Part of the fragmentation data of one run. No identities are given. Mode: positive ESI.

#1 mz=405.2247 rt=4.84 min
m/z	int
107.0910	7
157.1275	5
176.0983	7
213.9707	5
231.0456	7
255.9640	6
300.8823	6
316.3434	6
326.8944	6
359.2492	13
389.2619	9
391.9825	6
403.2019	12
405.2244	100

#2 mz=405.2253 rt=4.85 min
m/z	int
116.9677	6
193.9680	6
206.9689	5
212.8590	6
222.9393	5
269.1139	5
318.2173	9
334.1705	5
356.2650	5
358.6570	7
373.2852	5
382.1225	7
403.4019	6
405.2251	100

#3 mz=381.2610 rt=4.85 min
m/z	int
126.0511	8
127.0818	12
248.9298	6
278.9652	6
322.9846	7
326.9797	6
331.2150	10
332.8958	6
337.1550	7
349.0734	8
358.9751	6
365.2335	10
379.2521	10
381.2598	100

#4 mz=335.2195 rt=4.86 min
m/z	int
115.9609	4
145.1229	4
183.0178	4
204.9671	4
210.1230	5
266.0878	6
289.1404	5
295.1279	4
295.1819	4
305.0505	4
311.0180	4
330.9200	6
333.2068	58
335.2194	100

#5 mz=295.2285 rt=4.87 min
m/z	int
81.0745	13
83.0535	11
85.0694	10
107.0906	16
109.1085	14
119.0885	11
121.1048	11
151.1167	19
165.1336	11
189.1122	19
275.1958	10
277.2199	100
278.2196	17
279.2265	13

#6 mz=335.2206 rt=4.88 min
m/z	int
85.0679	4
160.9599	5
170.9405	5
202.8807	4
273.1082	3
275.7493	4
278.0840	4
283.9986	3
289.1589	5
299.1300	4
317.7396	4
323.7376	5
333.1998	32
335.2197	100

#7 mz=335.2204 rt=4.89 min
m/z	int
133.1057	4
136.9358	3
141.0950	2
165.0907	3
222.9833	3
225.0901	3
237.0056	3
245.0531	3
256.2029	2
267.1421	2
321.1859	2
331.2218	3
333.2072	56
335.2195	100

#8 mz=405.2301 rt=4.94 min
m/z	int
81.0652	9
136.9312	10
168.0705	10
172.9801	8
197.0997	10
232.0854	10
277.2062	9
347.2921	8
352.1141	9
357.2266	9
358.2741	8
365.0896	9
403.1816	8
405.2264	100

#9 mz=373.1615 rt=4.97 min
m/z	int
152.8878	24
239.1902	31
247.9365	49
255.2181	24
274.9090	26
278.9860	25
279.9787	25
329.1325	27
339.0009	38
343.0179	27
346.9803	31
355.2683	51
360.0107	66
373.1616	100

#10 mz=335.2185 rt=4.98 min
m/z	int
125.0289	3
205.0909	3
216.9693	3
259.1414	2
261.1342	2
263.0933	3
277.2064	2
288.1586	2
292.9156	3
317.1980	2
329.2059	2
333.1543	3
333.2045	25
335.2208	100

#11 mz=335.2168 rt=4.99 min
m/z	int
83.0922	4
94.0851	3
99.0751	3
137.1035	3
174.0934	5
225.1069	3
249.2338	4
255.0201	4
305.1805	3
313.9254	4
314.8963	5
317.0515	3
333.2037	27
335.2201	100

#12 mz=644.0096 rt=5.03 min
m/z	int
123.0202	8
198.0847	10
228.1155	8
252.2109	8
415.4437	7
422.6947	7
505.7616	8
576.8179	7
602.0345	10
603.0249	7
604.5405	7
630.1994	8
632.7972	7
644.0126	100

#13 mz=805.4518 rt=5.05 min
m/z	int
99.1080	5
299.8874	5
303.1239	5
388.2639	5
389.2307	5
437.1246	10
437.1949	100
438.1974	18
471.1346	4
495.2142	6
528.6869	6
533.0817	6
728.5585	5
798.0094	4

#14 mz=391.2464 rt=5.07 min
m/z	int
232.9217	2
247.9324	2
259.9973	2
297.2043	2
343.1999	1
349.0063	2
350.0090	2
353.1620	1
355.2681	3
357.1996	2
369.1713	2
373.2567	2
383.2613	1
391.2456	100

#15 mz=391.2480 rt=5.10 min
m/z	int
149.1362	2
197.1380	1
202.0783	2
228.8936	2
335.1464	2
347.1714	3
348.4174	2
349.0086	5
351.0049	1
360.0085	2
369.1938	3
388.2098	2
389.2343	2
391.2467	100

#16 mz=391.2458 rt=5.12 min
m/z	int
118.0397	3
120.9815	6
164.9599	3
227.9733	3
230.0553	3
281.1739	3
289.2070	3
349.0124	3
351.1844	7
365.1481	3
369.1984	12
372.1739	4
388.2098	4
391.2443	100

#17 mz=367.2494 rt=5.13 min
m/z	int
85.0299	11
99.0730	12
162.0526	14
167.1586	11
203.1175	11
220.1110	12
271.0922	12
275.1966	11
284.7158	14
293.2110	17
294.2165	27
350.3009	11
365.1347	18
367.2536	100

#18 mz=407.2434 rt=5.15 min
m/z	int
140.0650	7
173.1263	8
209.0509	8
251.1112	8
254.9932	7
255.0816	9
279.2007	11
302.1318	13
345.1441	8
351.1602	7
357.2326	14
369.1919	12
405.2285	10
407.2448	100

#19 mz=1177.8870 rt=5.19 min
m/z	int
339.2693	2
357.2799	100
358.2834	26
359.2872	3
375.2913	9
376.2924	2
785.5931	34
786.5971	15
787.5989	5

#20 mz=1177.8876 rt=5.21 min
m/z	int
175.1489	2
195.1402	2
275.2027	3
339.2683	4
357.2797	100
358.2819	19
359.2845	5
375.2916	9
376.2937	4
749.5633	2
785.5900	31
786.5988	18
787.5989	5

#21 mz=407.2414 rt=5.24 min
m/z	int
118.9290	4
280.1519	6
281.1720	3
282.1412	4
319.1893	5
337.2202	4
339.0469	4
361.1948	13
362.2030	7
367.1921	5
389.2249	5
390.2380	6
405.2011	4
407.2409	100

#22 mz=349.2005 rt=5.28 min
m/z	int
95.0816	8
135.0889	9
152.0664	7
185.0544	9
191.0192	8
237.0222	7
259.2085	10
305.0363	7
305.1190	7
310.1768	10
321.1583	9
332.2965	11
334.3076	7
349.1983	100

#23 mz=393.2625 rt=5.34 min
m/z	int
85.0350	10
107.0895	5
120.0230	7
199.0632	5
267.1301	5
298.0972	4
333.2018	7
348.6727	5
350.1643	4
350.7542	5
351.6624	5
355.1895	6
367.1932	5
393.2630	100

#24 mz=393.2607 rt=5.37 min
m/z	int
85.0335	5
110.9820	3
292.9870	3
305.9356	3
336.0249	3
345.1867	3
355.0671	3
359.2229	3
360.0109	6
377.1693	4
378.8689	3
390.2402	3
391.2471	5
393.2632	100

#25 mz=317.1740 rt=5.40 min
m/z	int
113.1017	11
113.1369	7
149.0626	15
155.0313	6
167.1089	6
169.1283	6
180.9530	6
183.1215	8
261.2108	8
264.3145	7
270.2869	6
300.2867	11
306.1621	6
317.1729	100

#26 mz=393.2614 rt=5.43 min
m/z	int
85.0344	3
115.0435	2
283.0569	2
299.9950	2
308.0035	2
315.7770	2
333.1699	7
351.1856	4
352.1906	2
354.6608	2
360.0121	3
391.1897	3
391.2468	7
393.2602	100

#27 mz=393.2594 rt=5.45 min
m/z	int
85.0336	7
271.9330	5
301.1129	6
333.1594	7
338.1680	3
341.1620	4
348.7001	4
348.9957	4
351.1815	10
352.2034	4
360.0082	4
369.1955	5
391.2442	100
393.2639	99

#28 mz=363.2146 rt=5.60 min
m/z	int
161.1006	9
189.1680	9
215.9709	8
220.1380	7
221.1993	7
247.0599	8
289.0039	7
304.9472	9
317.2046	7
329.2451	7
343.1153	8
347.1003	7
361.1664	10
363.2148	100

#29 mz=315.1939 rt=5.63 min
m/z	int
135.0826	5
139.0928	7
149.0638	17
155.1098	4
179.1444	4
222.9879	4
261.1096	6
269.1521	5
279.2279	4
296.7081	5
296.9845	4
308.9091	4
313.2359	5
315.1940	100

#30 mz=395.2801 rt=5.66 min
m/z	int
181.0926	4
219.0239	4
311.1460	4
311.1896	25
312.1991	10
329.1983	27
337.2044	5
339.1876	5
347.2080	29
348.2059	5
351.0157	5
393.2524	13
393.3092	4
395.2773	100

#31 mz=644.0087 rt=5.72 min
m/z	int
154.9348	12
207.0113	9
213.9710	15
267.9489	10
317.0677	16
395.2881	8
396.9596	9
460.6969	8
539.2705	17
557.2745	15
594.2729	8
622.3357	9
641.4380	11
644.0148	100

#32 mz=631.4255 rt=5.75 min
m/z	int
315.1607	4
317.1778	19
335.1905	92
336.1922	9
337.1019	8
353.2001	100
354.2012	17
372.2106	6
595.4092	21
596.4088	11
597.3903	5
613.4130	18
614.4186	16
631.4199	19

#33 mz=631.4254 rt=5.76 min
m/z	int
317.1790	17
318.1844	8
335.1887	100
336.1952	28
339.1853	6
353.2006	91
354.2037	20
371.2070	14
595.4107	21
596.4011	11
597.3964	6
613.4127	28
614.4142	6
631.4276	20

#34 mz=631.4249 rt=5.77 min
m/z	int
317.1813	31
318.1893	6
333.1789	8
333.2008	7
335.1896	100
336.1955	24
337.1902	7
353.1992	66
354.2092	7
595.4048	16
596.4170	12
613.4061	16
614.4272	8
631.4221	17

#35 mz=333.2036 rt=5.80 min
m/z	int
85.1068	6
107.0507	4
107.0906	5
155.0544	7
161.9831	5
181.0916	4
203.0651	7
212.0431	5
244.0488	4
258.9901	5
276.9857	4
305.1502	5
315.1934	12
333.2039	100

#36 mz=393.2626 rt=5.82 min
m/z	int
84.0888	5
148.9643	5
208.1362	4
209.0227	4
247.9294	4
287.1538	4
307.9916	5
335.1725	4
340.0496	6
352.2160	4
367.2643	4
383.2417	4
391.2449	13
393.2637	100

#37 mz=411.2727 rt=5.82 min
m/z	int
156.0417	38
159.0534	11
169.0494	24
170.0528	13
240.1284	15
269.1376	23
270.1379	15
281.1403	26
335.2065	12
351.1916	23
374.0032	19
393.2577	37
407.1645	13
411.2750	100

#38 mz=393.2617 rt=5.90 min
m/z	int
93.0762	3
132.1053	3
154.9408	4
179.1477	4
186.9705	2
199.0687	4
224.1161	3
228.9745	6
237.1230	2
327.1812	3
351.1855	11
352.1890	3
369.1979	8
393.2615	100

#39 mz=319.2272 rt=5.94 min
m/z	int
79.0579	3
129.1048	5
131.0933	3
172.9508	3
179.1474	4
190.0978	3
215.0356	3
246.2289	4
299.3117	5
315.1385	5
317.1758	10
317.2108	100
317.3217	4
319.2235	96

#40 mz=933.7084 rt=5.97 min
m/z	int
319.1952	9
337.2063	43
338.2101	9
339.1909	21
351.1864	16
355.2158	90
356.2195	16
369.1955	18
631.4246	37
632.4307	22
633.4342	8
635.4572	100
636.4608	35
637.4622	14

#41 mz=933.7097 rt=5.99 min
m/z	int
261.0997	12
337.2038	46
338.2111	12
339.1878	28
351.1853	26
355.2166	100
356.2183	18
369.1961	25
631.4301	38
632.4258	34
633.4393	14
635.4573	75
636.4621	29
637.4563	12

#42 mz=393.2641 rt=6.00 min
m/z	int
99.0454	3
136.9326	7
210.8906	3
217.0309	4
272.0903	3
279.1117	4
282.0833	3
335.1682	7
339.6683	3
353.1812	15
355.1805	5
355.2238	6
369.1876	6
393.2622	100

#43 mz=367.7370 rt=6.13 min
m/z	int
154.9373	16
163.9612	16
167.0500	38
184.0748	41
257.1424	35
268.1457	34
275.1547	100
277.1582	84
286.1489	38
293.1658	19
297.1649	29
303.1418	32
346.7109	17
347.2625	16

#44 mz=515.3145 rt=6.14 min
m/z	int
86.1021	17
104.1112	51
140.0754	6
146.9843	14
184.0731	6
240.1068	6
313.2722	13
432.2415	6
449.2004	8
459.2498	63
460.2521	10
513.3149	6
513.8105	14
515.3163	100

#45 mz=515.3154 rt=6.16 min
m/z	int
86.1012	15
95.0929	5
104.1113	60
184.0712	7
247.0884	7
296.9197	6
313.2749	18
346.7216	6
352.3642	7
419.2684	7
459.2506	88
460.2618	10
485.7746	7
515.3147	100

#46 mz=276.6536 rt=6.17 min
m/z	int
86.0995	65
105.1134	56
131.0112	100
133.0138	88
136.9363	53
137.0556	56
156.0369	84
167.0546	53
180.9653	56
199.9787	70
229.9916	58
241.9638	60
242.2028	67
244.0768	79

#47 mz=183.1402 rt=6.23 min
m/z	int
81.0764	6
84.9656	7
85.1054	11
97.9732	9
113.0646	6
113.9698	15
127.0799	13
143.9140	7
151.9689	7
153.9607	7
159.9504	8
165.9668	9
177.9854	10
183.1413	100

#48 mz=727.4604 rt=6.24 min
m/z	int
104.1116	3
123.0557	3
234.8688	3
267.9431	4
290.9269	4
344.6553	4
384.6694	4
579.2435	3
641.3498	7
645.2626	3
724.1873	4
724.4980	3
725.5330	5
727.4602	100

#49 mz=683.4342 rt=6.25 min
m/z	int
137.1389	3
181.0540	4
243.1281	3
259.1181	4
331.1803	3
391.1955	3
435.1978	3
437.2348	3
597.3219	4
598.3273	3
643.0048	3
648.2037	4
681.9325	3
683.4318	100

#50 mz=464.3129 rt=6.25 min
m/z	int
85.0706	13
98.9869	17
109.1050	12
157.9099	18
168.0423	13
222.1638	13
224.0873	13
228.0322	14
267.9946	14
292.2970	37
310.3105	21
327.2901	30
362.1086	15
464.3083	100

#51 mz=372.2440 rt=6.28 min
m/z	int
109.1029	4
121.1051	4
131.0031	10
149.0142	12
151.1530	3
167.0260	9
196.1137	19
242.1371	10
261.2232	4
317.1789	17
335.1873	12
335.2571	3
336.1992	5
372.2443	100

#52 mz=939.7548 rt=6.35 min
m/z	int
321.2111	8
339.2216	32
340.2264	8
341.2260	3
345.2409	4
357.2330	39
358.2350	9
375.2404	16
637.4603	2
639.4868	100
640.4905	45
641.4893	7

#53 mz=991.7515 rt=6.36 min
m/z	int
321.2115	8
339.2210	56
340.2260	8
345.2420	5
357.2323	44
358.2340	11
375.2422	24
376.2471	6
639.4863	100
640.4906	39
641.4899	8
691.4833	28
692.4843	15
693.4866	6

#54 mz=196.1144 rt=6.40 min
m/z	int
79.0609	25
81.0755	23
93.0758	11
95.0896	17
107.0884	22
109.1065	12
119.0089	9
121.1063	27
131.0049	57
135.1183	19
147.1210	13
149.0155	55
167.0250	89
196.1155	100

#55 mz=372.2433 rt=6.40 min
m/z	int
79.0596	6
81.0753	4
95.0895	8
131.0038	11
133.1069	4
149.0169	19
167.0256	5
196.1133	35
261.2233	7
317.1785	20
318.1848	5
335.1897	25
336.1905	8
372.2430	100

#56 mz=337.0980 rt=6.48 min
m/z	int
161.1273	75
168.1114	62
184.0807	100
202.9324	55
217.0742	62
235.0884	66
243.1532	60
263.2436	77
307.1666	75
308.7183	72
310.1855	55
315.1362	70
319.2314	64
320.1402	55

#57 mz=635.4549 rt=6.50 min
m/z	int
281.1212	5
321.2387	7
330.1932	4
337.1059	15
337.2101	17
337.8278	6
338.2076	5
343.2215	5
355.2156	100
356.2191	12
373.2249	51
374.2347	15
568.9478	5
635.4539	68

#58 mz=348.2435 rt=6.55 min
m/z	int
79.0576	10
95.0873	18
112.0300	8
123.0825	8
167.0269	10
219.2183	10
237.2125	9
238.9226	11
311.1841	13
319.0602	10
329.1718	12
329.1929	16
329.2761	8
348.2416	100

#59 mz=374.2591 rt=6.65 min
m/z	int
81.0746	5
95.0894	5
112.0338	5
121.0365	4
131.0048	5
149.0159	11
167.0261	7
206.1256	8
243.1450	18
263.2373	7
319.1983	8
337.2059	28
338.2115	5
374.2596	100

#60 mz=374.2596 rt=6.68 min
m/z	int
81.0771	13
112.0325	7
123.1202	6
131.0045	19
149.0163	13
167.0266	10
197.1225	7
206.1316	8
243.1439	19
245.2335	6
263.2366	18
337.2068	30
338.2061	7
374.2601	100

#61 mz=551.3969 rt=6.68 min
m/z	int
206.1273	8
243.1485	10
263.2418	5
319.2047	6
337.2122	15
338.2076	6
355.2142	6
369.3271	5
374.2585	100
374.7582	45
375.2635	17
393.2360	6
549.3710	5
551.3979	7

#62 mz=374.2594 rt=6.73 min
m/z	int
81.0743	5
95.0915	4
131.0056	6
149.0162	11
167.0255	10
206.1263	6
243.1424	4
263.2382	5
319.1924	7
337.2058	31
337.2704	4
338.2082	8
355.2148	6
374.2589	100

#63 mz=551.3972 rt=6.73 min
m/z	int
131.0057	4
167.0264	3
197.1225	5
206.1257	5
243.1472	6
263.2413	3
319.1936	3
337.2069	21
338.2087	5
374.2594	100
374.7599	46
375.2603	12
376.2569	4
551.4015	4

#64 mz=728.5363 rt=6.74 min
m/z	int
197.1215	2
319.1958	3
337.2054	9
374.2592	37
374.7613	18
375.2631	6
377.2669	100
378.2703	16
551.3980	15
551.9002	11
552.4009	5

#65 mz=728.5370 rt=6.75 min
m/z	int
337.2059	7
374.2589	36
374.7619	16
375.2609	4
377.2670	100
378.2702	14
551.3988	15
551.8990	11
552.4007	4

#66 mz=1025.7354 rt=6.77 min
m/z	int
317.1795	85
318.1826	15
319.1942	21
323.1963	20
335.1906	100
336.1930	24
337.2076	49
338.2129	16
355.2144	9
393.2274	21
671.3867	8
671.4543	85
672.4597	39
673.4672	16

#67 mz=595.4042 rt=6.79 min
m/z	int
317.1793	72
318.1827	15
335.1902	100
336.1945	19
337.1930	2
358.2044	3

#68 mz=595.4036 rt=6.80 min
m/z	int
317.1793	85
318.1817	15
319.1802	3
335.1908	100
336.1928	19
337.1984	4
353.2008	3
358.2077	2

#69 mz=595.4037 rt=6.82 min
m/z	int
266.1206	2
284.1289	5
317.1790	40
318.1801	9
335.1901	100
336.1940	20
337.1947	4

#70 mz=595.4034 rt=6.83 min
m/z	int
284.1316	4
317.1796	25
318.1863	4
319.1877	2
335.1909	100
336.1943	15
595.4120	2

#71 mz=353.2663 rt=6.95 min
m/z	int
75.0304	6
95.0619	6
115.0805	7
131.0917	8
149.0139	5
185.0124	5
243.0623	6
293.1911	7
326.1479	5
330.9066	5
331.3060	6
349.3151	8
351.2489	6
353.2643	100

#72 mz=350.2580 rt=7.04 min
m/z	int
85.1055	7
95.0890	5
131.0036	13
149.0169	9
223.0499	5
224.0540	7
231.1497	12
240.1494	8
313.2072	18
313.2675	19
331.2168	44
331.2821	9
332.2225	9
350.2612	100

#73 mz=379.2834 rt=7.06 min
m/z	int
99.1206	5
150.1453	5
169.0873	4
171.0040	5
217.9510	4
265.2129	6
307.3184	4
314.2320	4
350.2626	6
360.2010	4
360.7467	4
376.7801	6
377.2874	16
379.2795	100

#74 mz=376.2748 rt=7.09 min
m/z	int
112.0342	21
121.0372	6
131.0080	8
149.0184	11
223.0518	8
244.1531	17
247.2459	4
265.2527	9
321.2092	5
339.2253	21
339.2876	7
357.2296	7
357.3007	6
376.2742	100

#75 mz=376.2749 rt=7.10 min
m/z	int
112.0306	18
135.1237	3
149.0170	8
223.0503	8
244.1505	21
245.1512	3
265.2579	7
266.2468	6
321.2166	8
339.2213	14
339.2762	5
340.2936	3
357.3033	4
376.2762	100

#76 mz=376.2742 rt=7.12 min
m/z	int
111.1204	16
112.0327	21
121.0371	11
131.0035	17
149.0167	15
163.0735	11
244.1554	32
339.2224	39
339.2869	12
357.2318	14
358.2390	13
359.2432	11
361.2183	13
376.2755	100

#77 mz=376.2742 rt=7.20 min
m/z	int
81.0729	5
107.0890	4
121.0681	18
135.1230	6
149.0144	5
244.1548	6
247.2407	7
265.2527	5
266.2531	4
339.2198	26
339.3008	7
340.2229	9
357.2328	11
376.2754	100

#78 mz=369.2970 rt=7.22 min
m/z	int
104.0691	8
119.0846	8
128.1131	8
130.0693	12
147.1227	6
177.0936	11
184.0760	6
245.9379	8
308.2988	6
315.3431	12
349.1987	9
354.3659	6
367.1415	9
369.2970	100

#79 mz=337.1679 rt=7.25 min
m/z	int
83.0900	81
86.0994	63
95.0912	63
109.1020	63
123.0809	66
184.0684	100
196.9902	87
199.0069	69
217.0402	78
225.0405	72
243.0510	69
255.0786	100
292.2614	72
293.1705	66

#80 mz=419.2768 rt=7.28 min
m/z	int
79.0596	10
120.0754	9
149.0293	12
155.0112	10
167.0273	11
171.1429	9
236.1611	8
323.2277	13
323.9837	10
345.2330	7
360.1797	7
360.2434	8
399.2790	7
419.2784	100

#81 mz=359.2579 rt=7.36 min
m/z	int
109.1063	6
118.9286	8
120.0723	9
121.1034	7
143.9722	13
162.1410	10
223.0687	10
227.1624	5
265.2508	10
269.1021	8
338.7600	7
340.1831	6
357.2652	10
359.2598	100

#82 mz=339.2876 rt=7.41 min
m/z	int
123.0812	8
143.1448	8
167.1483	8
172.1474	13
180.0435	8
237.0916	9
256.2475	13
299.1058	8
311.1645	10
321.2780	12
323.2954	8
337.1067	100
337.2659	13
339.2851	65

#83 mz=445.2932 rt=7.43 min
m/z	int
119.0106	5
132.0819	6
189.1203	5
294.3629	5
298.2758	6
335.0590	5
335.2550	6
354.1513	4
379.2274	5
413.3539	6
430.3684	6
443.3287	7
443.5238	6
445.2950	100

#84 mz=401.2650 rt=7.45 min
m/z	int
119.0138	12
120.0839	57
149.0651	6
166.0890	74
177.0105	9
199.0818	7
239.2287	8
299.1927	8
327.1954	8
327.2305	37
383.3330	8
399.3052	13
399.3344	7
401.2633	100

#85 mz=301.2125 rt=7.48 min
m/z	int
81.0741	2
85.1039	1
89.0630	1
96.0954	1
123.1215	1
151.1514	1
222.2316	1
240.2420	5
257.2512	4
258.2521	15
259.2566	4
275.2650	1
276.2593	2
301.2126	100

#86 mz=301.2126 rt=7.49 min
m/z	int
84.0942	4
140.1178	3
150.8784	2
164.1410	3
181.1596	2
239.2281	4
257.2499	4
258.0604	3
258.2510	14
261.0610	3
275.2133	3
275.2656	2
276.2620	10
301.2136	100

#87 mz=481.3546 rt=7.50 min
m/z	int
85.1053	8
140.0698	40
211.0621	11
251.1246	8
299.2417	9
310.3167	18
341.3096	73
342.3228	19
399.2792	10
464.3141	22
464.3516	10
479.3380	14
479.3715	17
481.3541	100

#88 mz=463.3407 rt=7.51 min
m/z	int
100.1105	9
139.1208	6
181.0872	9
198.1259	8
251.0991	7
294.0371	6
294.3164	30
299.0618	9
303.8966	6
325.1871	8
426.1888	10
427.8017	10
461.2965	9
463.3371	100

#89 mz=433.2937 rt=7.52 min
m/z	int
90.9819	5
120.0845	25
151.0792	7
166.0881	30
201.0438	5
246.1625	5
351.1836	5
369.9696	5
372.2280	6
377.0948	5
386.2919	6
397.2365	6
412.4569	11
433.2949	100

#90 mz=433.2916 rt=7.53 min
m/z	int
120.0853	22
145.1042	3
163.9895	3
166.0891	24
167.0942	5
172.0595	5
184.8840	3
289.1478	5
299.0785	3
337.2024	3
370.2055	4
399.2848	5
431.3392	5
433.2913	100

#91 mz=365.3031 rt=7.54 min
m/z	int
95.0885	2
139.0830	3
160.0990	1
163.1516	2
225.0644	1
237.0937	2
275.2175	2
327.1884	2
339.2191	4
340.2356	2
363.2486	2
363.2873	19
363.3531	1
365.3015	100

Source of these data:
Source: Homo sapiens
Instrument: impact
Preparation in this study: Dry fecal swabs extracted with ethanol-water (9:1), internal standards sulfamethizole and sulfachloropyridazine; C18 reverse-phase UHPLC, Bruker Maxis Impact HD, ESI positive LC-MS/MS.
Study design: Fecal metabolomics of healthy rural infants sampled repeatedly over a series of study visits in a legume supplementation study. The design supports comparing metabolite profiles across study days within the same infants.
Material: feces
Clinical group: healthy
Extract: ethanol-water (9:1)
Method: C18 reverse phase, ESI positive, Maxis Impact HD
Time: day 18
Data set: Malawi Legume Study
MassIVE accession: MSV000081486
